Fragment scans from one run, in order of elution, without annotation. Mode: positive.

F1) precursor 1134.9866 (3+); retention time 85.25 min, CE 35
Vs > 70 % | 1126.3202 1507.2838
S 30–70 % | 866.7701 987.7610 1051.0162 1117.5232 1302.5786
M 10–30 % | 469.1174 773.5742 775.2697 802.2041 808.6025 833.4535 885.2556 914.5527 955.6960 1002.4515 1010.6433 1060.9331 1076.3763 1089.9250 1090.6426 1091.5786 1142.4636 1283.0780 1532.0214 1670.3450
W ≤ 10 % | 600.0049

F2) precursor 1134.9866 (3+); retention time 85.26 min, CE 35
Vs > 70 % | 571.1740 1089.3933
S 30–70 % | 496.8500 737.5680 754.7225 802.6295 841.6597 1055.5610 1098.3372 1116.7654 1440.8882
M 10–30 % | 587.3300 730.9579 734.4033 809.6848 1076.6558 1078.6824

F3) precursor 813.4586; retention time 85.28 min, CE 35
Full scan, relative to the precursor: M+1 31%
Vs > 70 % | 795.5223
M 10–30 % | 292.9559 468.4858 502.2933 535.5815 584.7809 597.6998 599.5734 611.0377 631.6085 649.9457 679.6570 699.5259 701.5248 715.6175 735.6169 741.8380 742.8007 753.6032 755.8702 767.4366 769.0336 777.3967 796.2036
W ≤ 10 % | 497.5250 515.5771 641.5963 661.7823

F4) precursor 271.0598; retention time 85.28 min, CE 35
Vs > 70 % | 253.1555
S 30–70 % | 152.9447 203.0686 271.0632
M 10–30 % | 145.0482 201.2109 213.2396 215.0790 225.1670 229.2098 243.2063 252.1197 256.2581
W ≤ 10 % | 95.0533 109.0874 119.1611 123.1575 159.0696 173.0687 177.0623 186.1971 187.0937 188.9592 193.0462 197.1543 211.1342 229.9635 254.0552

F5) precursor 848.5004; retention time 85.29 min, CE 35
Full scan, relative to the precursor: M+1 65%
Vs > 70 % | 622.5465
S 30–70 % | 829.6674 830.5022
M 10–30 % | 507.1823 597.2369 633.7509 635.5002 812.6111 816.4931
W ≤ 10 % | 404.1733 488.5772 533.4858 539.5488 543.4386 553.3146 581.0679 592.3375 686.1100 759.7688 763.5665 766.5069 782.0276 787.9709 788.9618 789.7390 794.5100 815.6131 831.4821

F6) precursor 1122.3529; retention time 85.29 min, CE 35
Vs > 70 % | 990.0651
S 30–70 % | 890.0542
M 10–30 % | 878.1820 879.2009 900.9622 991.0786
W ≤ 10 % | 667.1144 758.0589 766.1921 778.1204 790.0721 849.9299 869.8611

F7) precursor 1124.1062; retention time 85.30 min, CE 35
Vs > 70 % | 1034.1257 1086.7268
S 30–70 % | 423.2180 669.1019 779.9939 827.7006 923.9392 975.7997
M 10–30 % | 487.0758 607.2646 698.7178 700.1438 777.6044 822.6525 878.2001 881.9449 884.2936 910.5962 925.5558 936.3159 944.9414 990.2269 993.5011 995.9198 1008.1709 1022.5347 1053.7219 1066.0842

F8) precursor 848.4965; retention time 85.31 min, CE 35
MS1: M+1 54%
Vs > 70 % | 830.4272
S 30–70 % | 622.4988
M 10–30 % | 379.2437 491.2839 579.7361 592.4152 597.5243 633.4227 656.3181 659.6183 677.1384 701.5876 790.4761 812.7115 815.5162 816.6154
W ≤ 10 % | 365.4424 479.4886 489.2545 511.4062 520.9961 569.2734 596.4639 615.4219 661.2326 734.7003 803.7736 831.0651

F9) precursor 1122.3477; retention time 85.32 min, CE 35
Vs > 70 % | 990.1045
S 30–70 % | 778.0753 878.2408 890.2078 991.1553
M 10–30 % | 790.0604
W ≤ 10 % | 350.0238 395.2063 409.9551 628.1915 690.4255 695.6486 761.6633 766.3284 779.1638 879.1852 965.4355 970.0125 987.6809 995.9500 1040.0720 1077.3083 1103.2432 1103.9385

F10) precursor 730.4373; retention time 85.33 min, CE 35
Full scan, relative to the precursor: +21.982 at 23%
Vs > 70 % | 711.6104 712.4682
S 30–70 % | 419.2729 439.3290 533.4354 714.5441
M 10–30 % | 219.1466 424.9099 444.1807 465.6844 474.9661 502.6938 529.4636 567.7044 569.1261 579.6780 595.3202 596.3116 604.1846 616.4041 631.5815 679.8642 683.5814 688.6923 694.7625 696.6312 701.3250 713.3264

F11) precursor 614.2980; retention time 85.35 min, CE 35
Vs > 70 % | 595.4848 596.4307
M 10–30 % | 270.9543 359.1360 370.1595 405.7834 419.4195 425.0316 435.3680 441.0800 467.7552 475.3801 541.1772 553.7908 555.3430 570.3194 572.9739 577.6991 578.6406 583.5309 597.2617
W ≤ 10 % | 287.3021 345.2309 347.3873 384.8901 526.4394 563.4705 564.4344

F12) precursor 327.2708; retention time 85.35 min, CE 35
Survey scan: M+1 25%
Vs > 70 % | 310.2522
M 10–30 % | 309.2580
W ≤ 10 % | 214.2063 228.1449 269.2068 282.2068 292.3221

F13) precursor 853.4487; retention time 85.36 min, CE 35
Vs > 70 % | 681.4961
M 10–30 % | 575.3289 691.4836
W ≤ 10 % | 519.3677

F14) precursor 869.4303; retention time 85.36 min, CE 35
Vs > 70 % | 697.5007
S 30–70 % | 707.7117 851.4296
M 10–30 % | 411.5075 455.1734 473.4335 501.5529 507.3640 527.3802 533.5347 544.4963 591.5568 675.2720 685.3306 715.6260 729.1825 741.3936 767.9969 769.2821 788.1005 799.5241 802.9133 815.4139 833.5746 849.2182
W ≤ 10 % | 456.9236 738.5490 739.6993

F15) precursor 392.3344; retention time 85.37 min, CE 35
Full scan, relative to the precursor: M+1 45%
Vs > 70 % | 181.0633 374.3202
S 30–70 % | 148.9658 168.0293 179.9900 210.1328 309.3311 375.2919
M 10–30 % | 135.1460 170.0960 176.0994 182.0991 183.0992 292.3270 294.7504 332.3308 344.4180 346.1243 350.4337 358.3937 359.3932 364.3861 377.2154
W ≤ 10 % | 120.9541 123.0313 140.1449 197.1929 365.4022

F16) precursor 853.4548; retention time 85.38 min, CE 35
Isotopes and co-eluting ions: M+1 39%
Vs > 70 % | 681.4825
M 10–30 % | 575.3121
W ≤ 10 % | 519.3359 691.6252

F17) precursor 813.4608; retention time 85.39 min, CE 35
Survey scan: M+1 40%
Vs > 70 % | 796.6323
S 30–70 % | 519.4313 549.5417 562.4233 588.6663 723.9773 787.6588 795.5018
M 10–30 % | 408.4249 417.2999 461.3179 482.9589 485.4246 505.5046 545.0261 579.1575 582.7849 595.5746 598.6257 628.4130 638.6545 643.1839 721.0814 738.6847 754.1158 767.3967 768.7144 778.2612

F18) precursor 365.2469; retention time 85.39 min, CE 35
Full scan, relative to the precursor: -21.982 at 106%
Vs > 70 % | 347.3042
M 10–30 % | 197.1104 269.3163 281.1567 291.2078 307.3844 329.2696 337.3687 346.7003
W ≤ 10 % | 146.9925 171.0703 183.0554 185.1561 207.1963 211.1993 215.2014 223.1357 225.0975 227.1526 249.2199 251.1039 253.1167 259.0518 265.1422 277.1545 305.3028 309.2596 319.3557

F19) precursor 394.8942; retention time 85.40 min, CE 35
Vs > 70 % | 348.2929
M 10–30 % | 302.1841 349.2968 377.2651
W ≤ 10 % | 146.9909 376.2714

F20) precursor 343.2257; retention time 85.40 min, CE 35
Vs > 70 % | 325.2706
S 30–70 % | 324.3253
M 10–30 % | 221.1212 263.2298
W ≤ 10 % | 134.9388 145.1563 163.1384 165.1030 203.1727 209.1117 287.3301 307.2880 314.3635

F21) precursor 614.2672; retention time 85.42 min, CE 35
Vs > 70 % | 595.3843 596.5113
S 30–70 % | 577.5645 581.4784
M 10–30 % | 335.1357 395.3911 396.4405 425.2794 429.2771 451.3835 453.7183 480.3034 490.5493 513.5493 515.1552 516.0793 530.0126 541.4133 553.1701 555.4622 565.3428 571.0843 578.5345 589.5358
W ≤ 10 % | 176.9021 385.3340 415.2211 520.7458

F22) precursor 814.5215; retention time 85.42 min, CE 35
Vs > 70 % | 796.5097
S 30–70 % | 336.1968 673.3831
M 10–30 % | 261.0788 391.1245 505.5499 527.4394 556.2523 596.5263 625.3347 638.6581 652.6456 655.4830 661.3785 667.7709 670.3464 709.3101 724.3266 738.2834 755.1763 757.8233 758.8627 768.4769 782.8149
W ≤ 10 % | 422.3221 469.5151 778.6824 787.7379

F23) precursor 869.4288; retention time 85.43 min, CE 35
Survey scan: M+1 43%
Vs > 70 % | 697.4650 851.4625
S 30–70 % | 591.3987 648.8685 706.2857 707.3660 765.6113 823.3854
M 10–30 % | 438.2183 531.6243 533.3721 541.9905 564.3248 566.4982 569.1464 578.6979 587.4462 589.5276 607.3507 609.6611 613.1603 638.9757 670.0905 753.0579 754.4999 769.6831 809.5099 850.3000

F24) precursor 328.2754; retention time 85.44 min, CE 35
Vs > 70 % | 310.2488
M 10–30 % | 309.2395
W ≤ 10 % | 128.9618 214.1656 227.1541 249.3081 250.2238 269.2051 282.2753

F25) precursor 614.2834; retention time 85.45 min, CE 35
Vs > 70 % | 595.4214 596.4252
M 10–30 % | 277.1164 335.2723 435.3362 476.0100 483.1042 496.1310 521.4913 527.3684 540.4128 550.3984 554.6440 567.5900 569.4406 577.6301 579.0323 581.3539 597.2142 605.1979
W ≤ 10 % | 324.0312 357.2508 415.0086 434.4525 439.3425 453.9111 570.4808 571.6646

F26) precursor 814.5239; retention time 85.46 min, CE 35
Vs > 70 % | 796.3659
S 30–70 % | 491.6984 533.6122 734.1852 767.7858 799.5635
M 10–30 % | 347.1029 479.3502 504.6832 507.1740 509.5223 527.1846 545.3070 551.4348 645.5734 656.6942 662.7629 673.7277 687.9372 689.5342 706.5515 724.7596 729.3278 738.3018 747.1938 755.9548 768.4522 782.5831

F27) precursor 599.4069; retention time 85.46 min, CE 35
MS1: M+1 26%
Vs > 70 % | 507.4104 581.5368
S 30–70 % | 221.0687 566.4141
M 10–30 % | 299.1231 307.2345 349.3496 391.3521 441.3115 489.4305 525.4694 563.4477 567.4775 580.8608
W ≤ 10 % | 203.0968 233.2422 235.2606 267.2556 281.2262 301.3528 365.2986 373.2762 377.3320 419.3851 427.3310 497.1855 539.4406 541.3928

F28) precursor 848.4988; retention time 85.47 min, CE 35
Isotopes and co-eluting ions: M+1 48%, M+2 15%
Vs > 70 % | 489.4782
S 30–70 % | 622.6419 633.6166 813.3956 830.8140 831.5432
M 10–30 % | 373.1934 374.1389 472.4620 491.5875 507.5094 519.7164 563.0798 595.2081 597.3543 598.0845 623.6459 624.4499 634.3678 663.4933 689.3771 715.4678 747.0098 784.5701 802.1627 805.8196 817.1409 821.5073

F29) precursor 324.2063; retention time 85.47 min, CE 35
Vs > 70 % | 268.1512

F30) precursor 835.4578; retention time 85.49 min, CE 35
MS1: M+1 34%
Vs > 70 % | 817.0256 817.7120
S 30–70 % | 585.4971 635.2142 660.5768 661.2890 673.0067 700.3363 728.9202 745.5636 791.8846
M 10–30 % | 380.3072 452.3883 481.3616 507.2625 542.5164 549.5280 557.6169 579.4193 616.1520 691.3405 734.4552 735.6364 773.1085 789.6282 794.0269 803.4847 804.9150

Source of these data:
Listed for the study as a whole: Petroselinum crispum, blank sample
MS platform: LTQ-FT (Thermo Fisher Scientific)
Sample: treatment: cultivation shelf grown; cultivar: Paramount; organism: Petroselinum crispum; tissue: shoot
Study: LC-MS analysis of parsley
Accession: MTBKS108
